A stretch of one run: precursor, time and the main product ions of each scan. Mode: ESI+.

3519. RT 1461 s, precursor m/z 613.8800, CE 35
Peak m/z:
596.427, 287.124, 577.961, 358.138, 567.987, 550.286
rel_int:
999, 789, 392, 335, 292, 231

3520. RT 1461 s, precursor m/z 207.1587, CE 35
Peak m/z:
150.990, 133.038, 144.949, 89.005, 189.114, 190.946, 163.128, 106.885, 165.947, 165.114, 179.078, 160.965, 123.110
rel_int:
999, 496, 350, 262, 96, 39, 38, 34, 31, 24, 24, 20, 20

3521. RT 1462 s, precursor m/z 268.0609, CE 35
Peak m/z:
250.116, 251.143, 249.121, 226.963, 223.168, 223.990, 95.017, 109.092, 212.220, 252.161, 244.955, 139.027, 231.918, 235.811, 123.152, 225.199, 252.822, 226.220, 237.124, 149.169, 197.220, 207.795
rel_int:
999, 273, 259, 233, 163, 139, 135, 101, 99, 87, 82, 55, 51, 48, 43, 40, 38, 38, 36, 35, 33, 32

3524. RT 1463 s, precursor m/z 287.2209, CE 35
Peak m/z:
270.872, 269.203, 175.002, 225.075, 241.165, 243.024, 231.220, 217.106, 223.019, 250.974, 246.050, 159.111, 245.020, 272.016, 147.084, 199.035, 273.891, 130.833, 278.736, 203.160, 213.243, 162.947
rel_int:
999, 851, 469, 468, 207, 207, 188, 183, 168, 159, 150, 134, 125, 119, 117, 106, 87, 84, 81, 70, 67, 63

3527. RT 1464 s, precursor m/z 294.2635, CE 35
Peak m/z:
248.980, 275.956, 252.901, 276.983, 253.891, 173.122
rel_int:
999, 62, 33, 26, 22, 22

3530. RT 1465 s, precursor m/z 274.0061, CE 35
Peak m/z:
256.157, 255.233, 162.984, 149.053, 214.946, 175.188, 135.016, 217.060, 256.901, 203.060, 157.056, 204.235, 161.196, 211.197, 230.870, 191.133, 258.034, 185.011, 192.967, 121.090, 119.001, 123.039
rel_int:
999, 911, 750, 578, 548, 409, 372, 358, 261, 255, 223, 223, 189, 185, 166, 157, 153, 150, 149, 128, 116, 110

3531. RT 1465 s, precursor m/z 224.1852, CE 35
Peak m/z:
206.947, 183.026, 208.040, 178.145, 210.083, 165.117, 204.086, 172.097
rel_int:
999, 518, 222, 51, 47, 26, 22, 22

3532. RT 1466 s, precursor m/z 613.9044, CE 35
Peak m/z:
567.836, 441.385
rel_int:
999, 641

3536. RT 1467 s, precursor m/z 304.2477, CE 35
Peak m/z:
286.969, 286.295, 262.957, 199.128, 257.983, 240.975, 259.080, 280.748, 275.912, 261.950, 268.994, 268.236
rel_int:
999, 684, 248, 130, 78, 73, 50, 48, 44, 41, 41, 27

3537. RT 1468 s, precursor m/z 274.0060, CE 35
Peak m/z:
255.295, 256.203, 217.214, 149.048, 256.942, 232.922, 189.122, 201.219, 177.102, 203.228, 176.021, 92.957, 238.028, 161.081, 230.266, 191.132, 204.212, 120.932, 151.099, 197.095, 211.245, 212.892
rel_int:
999, 965, 891, 520, 454, 425, 421, 403, 340, 325, 292, 254, 248, 202, 195, 188, 130, 125, 101, 101, 90, 89

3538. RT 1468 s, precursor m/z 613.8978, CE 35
Peak m/z:
550.939, 554.395, 400.187
rel_int:
999, 817, 534

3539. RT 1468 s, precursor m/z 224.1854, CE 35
Peak m/z:
207.051, 182.861, 207.998, 177.916, 200.918, 165.017, 203.990, 180.190, 209.970, 177.162
rel_int:
999, 711, 286, 64, 58, 43, 43, 27, 27, 24

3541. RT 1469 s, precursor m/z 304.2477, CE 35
Peak m/z:
286.861, 286.140, 262.911, 199.079, 280.869, 294.788, 267.834, 287.977, 216.016, 241.142
rel_int:
999, 235, 163, 126, 53, 35, 28, 28, 22, 21

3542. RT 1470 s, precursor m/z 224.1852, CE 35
Peak m/z:
207.082, 182.812, 208.036, 206.085, 209.999, 178.074, 165.117, 203.945
rel_int:
999, 622, 331, 94, 49, 43, 32, 21

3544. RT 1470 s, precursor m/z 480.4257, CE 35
Peak m/z:
459.652, 461.471, 444.808, 444.065, 463.036, 439.328, 373.018, 417.212, 227.096, 421.780, 462.097, 384.163
rel_int:
999, 849, 480, 334, 302, 274, 272, 255, 173, 129, 124, 101

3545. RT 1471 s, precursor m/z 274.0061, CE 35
Peak m/z:
232.805, 256.140, 163.145, 203.225, 147.048, 189.189, 227.790, 120.902, 108.917, 231.284, 123.136, 248.063, 254.887, 201.140, 148.867, 81.078, 158.061, 229.083, 211.031, 178.105, 102.060, 257.086
rel_int:
999, 919, 539, 506, 437, 351, 311, 283, 270, 260, 257, 204, 187, 175, 156, 152, 140, 120, 84, 79, 78, 73

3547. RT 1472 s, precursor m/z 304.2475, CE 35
Peak m/z:
286.847, 286.207, 263.002, 199.227, 287.843, 258.131, 258.850
rel_int:
999, 496, 250, 130, 29, 28, 27

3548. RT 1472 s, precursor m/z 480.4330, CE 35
Peak m/z:
434.035, 463.071, 452.004, 421.109, 462.043, 363.810, 237.830, 208.130, 312.078, 401.050, 408.001, 471.859, 444.891
rel_int:
999, 820, 685, 673, 593, 540, 414, 399, 328, 326, 273, 245, 218

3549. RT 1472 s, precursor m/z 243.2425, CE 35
Peak m/z:
198.139, 225.180, 200.900, 170.794, 135.062, 207.239, 201.880, 172.914, 187.101, 113.106, 185.983, 149.161, 133.136, 197.065, 228.042, 141.056, 121.891, 123.069, 211.188
rel_int:
999, 984, 528, 123, 123, 69, 67, 60, 57, 51, 37, 36, 36, 36, 33, 32, 30, 30, 25

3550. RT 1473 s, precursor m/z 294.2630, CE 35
Peak m/z:
249.057, 276.004, 252.813
rel_int:
999, 77, 49

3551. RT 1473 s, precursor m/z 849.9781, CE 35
Peak m/z:
803.932, 832.638
rel_int:
999, 792

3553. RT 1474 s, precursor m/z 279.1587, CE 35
Peak m/z:
204.865, 149.000, 261.232, 237.977, 166.976, 237.297
rel_int:
999, 255, 86, 66, 61, 35

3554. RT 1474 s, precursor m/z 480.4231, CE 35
Peak m/z:
462.142, 465.220, 463.099, 426.166, 464.212, 443.931
rel_int:
999, 898, 533, 507, 502, 480

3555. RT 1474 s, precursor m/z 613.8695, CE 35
Peak m/z:
597.573, 572.854, 575.791
rel_int:
999, 863, 376

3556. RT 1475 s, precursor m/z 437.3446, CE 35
Peak m/z:
392.173, 391.415, 396.001, 419.335, 421.057, 397.308, 378.081, 377.300, 320.963
rel_int:
999, 506, 100, 82, 59, 41, 25, 25, 22

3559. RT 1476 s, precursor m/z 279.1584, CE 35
Peak m/z:
204.767, 148.936, 237.755, 261.117, 237.143, 233.091, 235.181, 166.992, 221.221
rel_int:
999, 250, 68, 42, 35, 28, 24, 22, 21

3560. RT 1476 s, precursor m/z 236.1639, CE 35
Peak m/z:
166.039, 151.059, 221.140
rel_int:
999, 86, 37

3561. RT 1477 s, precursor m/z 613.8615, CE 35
Peak m/z:
576.238, 268.863, 514.120, 593.560, 550.124, 597.235, 393.437, 479.115, 485.450, 578.087
rel_int:
999, 565, 413, 397, 380, 348, 280, 280, 164, 98

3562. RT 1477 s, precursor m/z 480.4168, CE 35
Peak m/z:
463.251, 308.274, 252.011, 434.859, 358.664, 443.883, 438.659, 441.837, 428.093, 450.124
rel_int:
999, 888, 566, 564, 399, 399, 324, 303, 297, 242

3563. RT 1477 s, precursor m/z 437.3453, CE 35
Peak m/z:
392.116, 390.963, 419.122, 282.790, 421.512, 148.967, 279.859
rel_int:
999, 226, 87, 43, 37, 29, 23

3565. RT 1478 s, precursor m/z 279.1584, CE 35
Peak m/z:
204.903, 149.025, 237.927, 204.178, 261.165, 166.822, 221.010, 236.975
rel_int:
999, 262, 111, 86, 77, 48, 41, 24

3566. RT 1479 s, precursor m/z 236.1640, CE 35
Peak m/z:
165.994, 151.004, 221.166
rel_int:
999, 83, 31

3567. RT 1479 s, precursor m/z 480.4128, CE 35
Peak m/z:
461.533, 421.926, 399.443, 462.483, 381.163, 366.898, 433.899, 439.276, 436.732
rel_int:
999, 867, 818, 515, 321, 238, 145, 130, 82

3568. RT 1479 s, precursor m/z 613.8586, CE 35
Peak m/z:
567.717, 469.076, 499.711, 356.332, 611.537, 577.194, 484.278
rel_int:
999, 485, 450, 394, 288, 242, 155

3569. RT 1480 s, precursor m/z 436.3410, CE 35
Peak m/z:
391.962, 418.844, 148.985, 373.895, 395.976
rel_int:
999, 53, 45, 41, 23

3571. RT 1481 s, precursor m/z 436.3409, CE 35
Peak m/z:
391.017, 390.340, 149.047, 260.102
rel_int:
999, 86, 63, 27

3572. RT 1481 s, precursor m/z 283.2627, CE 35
Peak m/z:
265.215, 247.196, 149.021, 95.076, 135.097, 266.929, 109.116, 123.107, 242.098, 96.976, 120.958, 137.166, 125.028, 237.049, 153.146, 227.176, 83.004, 106.958, 169.077, 165.093, 241.191, 171.099
rel_int:
999, 503, 223, 194, 168, 140, 117, 107, 92, 74, 60, 51, 50, 46, 42, 39, 39, 38, 38, 36, 35, 34

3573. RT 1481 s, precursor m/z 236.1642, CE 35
Peak m/z:
166.038, 150.974, 221.026
rel_int:
999, 103, 35

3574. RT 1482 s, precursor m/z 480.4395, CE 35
Peak m/z:
433.905, 393.904, 391.738, 451.944, 438.733, 350.859, 421.298, 464.763, 191.957, 408.805, 444.060, 456.855, 323.162
rel_int:
999, 243, 222, 218, 218, 201, 200, 190, 186, 165, 137, 127, 105

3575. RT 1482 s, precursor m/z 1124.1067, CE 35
Peak m/z:
975.842
rel_int:
999

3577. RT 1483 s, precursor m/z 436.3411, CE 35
Peak m/z:
391.035, 148.958, 278.954
rel_int:
999, 43, 25

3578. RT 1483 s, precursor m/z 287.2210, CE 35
Peak m/z:
269.283, 271.044, 225.035, 222.946, 245.751, 174.956, 245.015, 110.976, 124.956, 231.170, 271.977, 241.115, 171.104, 237.024, 203.083, 230.188, 221.065, 205.128, 228.883, 163.181, 149.086, 185.138
rel_int:
999, 807, 424, 402, 352, 327, 294, 265, 175, 171, 114, 104, 97, 96, 89, 85, 83, 82, 80, 80, 73, 58

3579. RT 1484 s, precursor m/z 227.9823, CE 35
Peak m/z:
186.868, 210.110, 209.076
rel_int:
999, 46, 40

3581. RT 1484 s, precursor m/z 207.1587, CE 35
Peak m/z:
151.067, 132.979, 144.988, 89.011, 189.139, 191.986, 107.045, 149.068, 190.982, 161.032, 165.058, 166.071, 100.998
rel_int:
999, 541, 319, 255, 117, 42, 32, 31, 24, 23, 23, 21, 20

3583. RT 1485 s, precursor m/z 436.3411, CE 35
Peak m/z:
391.151, 148.909
rel_int:
999, 30

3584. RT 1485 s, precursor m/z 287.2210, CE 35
Peak m/z:
269.170, 270.988, 174.985, 198.983, 270.230, 224.984, 222.922, 271.824, 187.052, 124.988, 258.804, 272.721, 137.037, 189.181, 241.056, 163.063, 213.130, 244.842, 148.921, 231.259, 193.137, 245.870
rel_int:
999, 694, 473, 430, 351, 274, 203, 170, 156, 153, 135, 134, 132, 127, 125, 121, 121, 115, 114, 107, 96, 85

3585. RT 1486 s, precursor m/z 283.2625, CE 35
Peak m/z:
265.183, 247.240, 135.141, 95.020, 149.149, 109.095, 121.033, 241.251, 123.042, 165.031, 213.184, 106.967, 237.096, 150.991, 137.031, 177.116, 267.117, 268.086, 92.937, 80.975, 169.000, 97.052
rel_int:
999, 477, 240, 149, 141, 113, 113, 112, 96, 89, 88, 88, 82, 79, 76, 72, 68, 53, 48, 47, 45, 42

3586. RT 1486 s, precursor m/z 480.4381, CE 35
Peak m/z:
463.031, 421.118, 461.861, 444.992, 375.266
rel_int:
999, 719, 661, 452, 264

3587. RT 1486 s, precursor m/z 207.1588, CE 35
Peak m/z:
151.073, 133.055, 144.943, 89.027, 189.042, 165.088, 165.912, 163.100, 192.066
rel_int:
999, 527, 240, 207, 119, 29, 26, 23, 20

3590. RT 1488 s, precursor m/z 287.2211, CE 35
Peak m/z:
270.887, 269.161, 174.995, 270.114, 199.021, 222.910, 241.228, 225.044, 259.134, 245.167, 272.934, 272.090, 189.035, 217.174, 159.037, 227.198, 163.018, 177.095, 110.967, 273.933, 256.813, 179.223
rel_int:
999, 854, 636, 456, 303, 288, 263, 229, 205, 168, 162, 143, 129, 119, 108, 106, 97, 93, 91, 86, 71, 66

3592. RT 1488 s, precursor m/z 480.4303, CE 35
Peak m/z:
358.946, 401.753, 461.780, 460.764, 387.034, 433.882, 363.071, 439.323, 462.918, 384.157, 437.800
rel_int:
999, 963, 865, 849, 808, 782, 597, 541, 313, 280, 220

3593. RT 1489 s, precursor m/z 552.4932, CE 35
Peak m/z:
535.323, 302.118, 525.899, 511.096, 533.732, 506.006
rel_int:
999, 548, 476, 456, 400, 228

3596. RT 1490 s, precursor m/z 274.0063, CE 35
Peak m/z:
256.305, 217.103, 149.011, 233.013, 211.194, 257.201, 191.240, 203.075, 255.114, 227.910, 271.316, 175.020, 146.030, 151.053, 232.141, 120.948, 197.226, 215.059, 105.124, 159.174, 199.965, 226.994
rel_int:
999, 732, 539, 416, 398, 335, 261, 219, 189, 181, 160, 160, 153, 150, 137, 131, 128, 126, 123, 115, 112, 111

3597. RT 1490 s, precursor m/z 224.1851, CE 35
Peak m/z:
207.128, 182.858, 208.066, 206.110, 178.042, 200.882, 204.095, 165.089, 179.112, 209.917
rel_int:
999, 840, 313, 68, 50, 48, 31, 30, 23, 21

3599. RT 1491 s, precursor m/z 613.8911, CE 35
Peak m/z:
596.975, 584.740, 303.193, 545.097
rel_int:
999, 728, 712, 591

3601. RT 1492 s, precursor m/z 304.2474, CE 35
Peak m/z:
262.783, 244.999, 258.164, 199.212, 247.998, 271.138, 268.078, 282.796, 264.119, 280.900, 259.014, 219.090, 287.711, 227.744, 203.899, 224.932, 242.219, 229.258, 268.933, 182.859, 289.278
rel_int:
999, 274, 271, 265, 91, 81, 74, 74, 70, 68, 56, 54, 48, 45, 43, 40, 39, 31, 30, 30, 28

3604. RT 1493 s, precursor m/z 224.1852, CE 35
Peak m/z:
207.077, 182.967, 208.115, 206.070, 178.015, 164.872, 200.876, 204.109
rel_int:
999, 623, 233, 58, 50, 43, 38, 26

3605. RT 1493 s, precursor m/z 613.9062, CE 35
Peak m/z:
313.183, 597.388, 596.120, 358.039, 567.555, 516.012, 598.123, 357.081, 355.335, 554.736, 577.625, 269.140
rel_int:
999, 807, 778, 740, 633, 567, 463, 376, 348, 286, 264, 220

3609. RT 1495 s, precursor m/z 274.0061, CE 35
Peak m/z:
217.151, 149.037, 203.211, 245.866, 255.914, 134.947, 165.015, 191.217, 233.104, 178.120, 160.922, 218.265, 229.070, 173.207, 136.155, 177.172, 120.969, 211.225, 254.991, 175.133, 231.128, 246.870
rel_int:
999, 759, 735, 620, 537, 504, 488, 454, 411, 386, 353, 345, 292, 264, 261, 257, 250, 245, 235, 231, 173, 164

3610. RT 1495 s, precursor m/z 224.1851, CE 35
Peak m/z:
207.025, 182.831, 208.109, 165.059, 177.960, 200.861, 204.086, 209.976, 177.006
rel_int:
999, 617, 189, 63, 43, 37, 33, 28, 23

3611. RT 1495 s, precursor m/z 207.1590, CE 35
Peak m/z:
151.115, 133.038, 145.046, 88.972, 189.140, 107.061, 183.988, 163.140, 190.953, 149.048
rel_int:
999, 607, 251, 230, 172, 41, 28, 28, 22, 21

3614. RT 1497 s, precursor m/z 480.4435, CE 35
Peak m/z:
462.025, 363.788, 462.982, 443.993, 405.008, 435.162, 439.995, 367.245, 372.879
rel_int:
999, 687, 539, 404, 314, 180, 179, 177, 101

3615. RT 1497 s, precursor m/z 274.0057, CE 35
Peak m/z:
216.998, 255.258, 189.122, 233.015, 256.086, 214.778, 146.924, 163.092, 231.045, 218.194, 228.153, 230.095, 123.034, 204.081, 124.994, 149.127, 191.940, 136.921, 161.173, 258.252, 211.195, 136.154
rel_int:
999, 892, 469, 318, 317, 215, 187, 157, 148, 113, 93, 81, 80, 80, 77, 77, 73, 69, 65, 65, 57, 53

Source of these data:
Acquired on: LTQ-FT (Thermo Fisher Scientific)
Run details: a blank or control run
Study: LC-MS analysis of parsley
